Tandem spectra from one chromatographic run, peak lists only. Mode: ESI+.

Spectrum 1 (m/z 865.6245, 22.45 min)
226.952 2
865.623 100

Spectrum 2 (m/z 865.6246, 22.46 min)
865.625 100

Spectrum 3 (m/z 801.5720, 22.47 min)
226.953 6
745.646 7
746.651 3
801.571 100

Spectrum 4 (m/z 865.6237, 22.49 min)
865.623 100

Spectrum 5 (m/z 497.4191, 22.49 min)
90.977 17
158.965 12
226.952 38
497.418 100

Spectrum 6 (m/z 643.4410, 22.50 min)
129.988 4
265.965 7
640.918 4
641.422 8
641.925 6
643.439 100

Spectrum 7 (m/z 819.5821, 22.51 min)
749.579 1
819.582 100

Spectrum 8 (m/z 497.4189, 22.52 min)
90.977 5
158.965 6
226.952 20
227.954 1
497.419 100

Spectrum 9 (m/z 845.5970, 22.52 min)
226.952 3
233.077 2
845.598 100

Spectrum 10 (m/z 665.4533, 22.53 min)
633.427 6
662.931 4
663.435 10
663.936 6
665.453 100

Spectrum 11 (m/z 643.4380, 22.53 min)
233.078 12
265.963 5
641.423 13
641.926 10
643.438 100

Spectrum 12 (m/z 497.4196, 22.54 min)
90.977 10
158.965 9
226.952 24
497.420 100

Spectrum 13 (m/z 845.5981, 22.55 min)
226.953 3
233.076 2
643.431 4
845.596 100

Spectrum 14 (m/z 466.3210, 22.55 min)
265.964 3
464.306 3
466.320 100

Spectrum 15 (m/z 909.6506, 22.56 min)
90.977 4
226.951 3
845.597 3
907.646 2
909.651 100

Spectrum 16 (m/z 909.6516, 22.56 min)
90.977 2
226.951 2
362.926 2
430.913 1
703.476 2
909.651 100

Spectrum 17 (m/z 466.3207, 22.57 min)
129.988 2
265.964 4
466.320 100

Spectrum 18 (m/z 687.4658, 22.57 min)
90.977 6
226.952 5
654.935 5
655.438 7
685.450 8
685.952 13
687.466 100

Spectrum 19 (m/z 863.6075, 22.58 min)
226.952 3
861.568 4
863.608 100

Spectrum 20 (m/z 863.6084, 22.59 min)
226.953 2
861.572 2
863.608 100

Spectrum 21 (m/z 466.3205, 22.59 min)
265.965 3
464.308 2
466.320 100

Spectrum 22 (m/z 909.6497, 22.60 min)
90.977 2
226.953 2
362.926 2
430.915 2
909.650 100

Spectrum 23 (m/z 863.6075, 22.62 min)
226.953 1
551.304 1
863.607 100

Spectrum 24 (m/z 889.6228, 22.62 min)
226.951 5
265.965 3
889.624 100

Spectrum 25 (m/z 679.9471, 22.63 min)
677.454 24
677.488 12
677.955 19
677.992 14
679.949 100

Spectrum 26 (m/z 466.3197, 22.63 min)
226.952 3
265.963 7
466.320 100

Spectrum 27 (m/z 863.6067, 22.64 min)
226.951 1
551.306 1
863.608 100

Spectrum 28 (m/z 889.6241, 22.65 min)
226.953 3
889.625 100

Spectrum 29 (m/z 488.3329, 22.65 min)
487.362 24
488.333 100
488.365 8

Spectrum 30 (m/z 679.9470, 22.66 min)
593.879 5
677.452 27
677.491 12
677.954 34
677.991 12
679.947 100

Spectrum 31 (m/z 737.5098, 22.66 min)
90.976 4
226.952 6
701.961 6
702.464 6
737.511 100

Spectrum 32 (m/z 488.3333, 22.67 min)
487.365 12
488.332 100
488.366 3

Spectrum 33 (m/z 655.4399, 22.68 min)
652.948 2
655.440 100

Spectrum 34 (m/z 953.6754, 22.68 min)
951.678 5
953.677 100

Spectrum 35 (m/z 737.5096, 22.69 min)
701.960 3
702.465 4
737.511 100

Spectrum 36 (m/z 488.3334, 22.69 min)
487.365 8
488.333 100
488.369 2

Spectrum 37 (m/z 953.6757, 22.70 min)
951.674 4
953.678 100

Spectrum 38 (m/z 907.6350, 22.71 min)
90.977 3
226.953 2
362.926 2
430.915 2
702.474 2
907.635 100

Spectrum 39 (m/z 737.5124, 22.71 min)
309.280 2
701.966 2
702.465 3
737.513 100

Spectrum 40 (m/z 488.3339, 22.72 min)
487.363 7
488.333 100
488.366 2

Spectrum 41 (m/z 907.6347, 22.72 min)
90.977 3
226.952 4
362.928 1
430.916 2
595.332 2
907.634 100

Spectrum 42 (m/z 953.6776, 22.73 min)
226.952 3
951.672 6
953.677 100

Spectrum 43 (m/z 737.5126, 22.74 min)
226.952 5
309.279 2
311.294 2
737.511 100

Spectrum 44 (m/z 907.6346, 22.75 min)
90.977 4
158.964 1
226.952 3
362.928 3
420.215 1
430.916 2
595.329 1
702.474 2
907.634 100

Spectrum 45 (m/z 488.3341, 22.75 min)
487.362 8
488.333 100

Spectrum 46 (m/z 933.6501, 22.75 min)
226.952 3
933.651 100

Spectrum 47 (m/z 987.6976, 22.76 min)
90.977 5
987.697 100

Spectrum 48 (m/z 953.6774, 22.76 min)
226.953 4
951.673 8
953.677 100

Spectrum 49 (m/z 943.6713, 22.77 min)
90.977 3
129.988 3
226.952 6
265.964 3
362.929 3
401.939 4
430.911 3
469.928 3
943.670 100

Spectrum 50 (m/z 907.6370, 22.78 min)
90.977 5
158.965 2
226.952 5
362.927 4
430.914 3
595.336 1
702.473 2
907.634 100

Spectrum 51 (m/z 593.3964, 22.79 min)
593.397 100

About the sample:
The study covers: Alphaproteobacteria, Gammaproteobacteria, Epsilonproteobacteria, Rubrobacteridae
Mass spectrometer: maXis
Study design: Sixty difficult-to-grow marine and terrestrial bacterial strains from four phyla were cultivated and their intracellular metabolomes profiled by LC-MS/MS. The aim was to compare metabolic potential across strains and phyla and pre-select promising producers of novel natural products. The design has one extract per strain and no treatment groups.
Preparation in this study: Cultures (100 mL, mostly ASW/HD 1:10) grown 3-5 days; biomass extracted with acetone, reconstituted in acetonitrile; UPLC C18 column, positive ESI, Bruker maXis HD QToF, data-dependent MS/MS.
Sample: material: bacterial cells; extract: acetone extract of biomass; method: C18 reversed phase, positive ESI, maXis QToF
Data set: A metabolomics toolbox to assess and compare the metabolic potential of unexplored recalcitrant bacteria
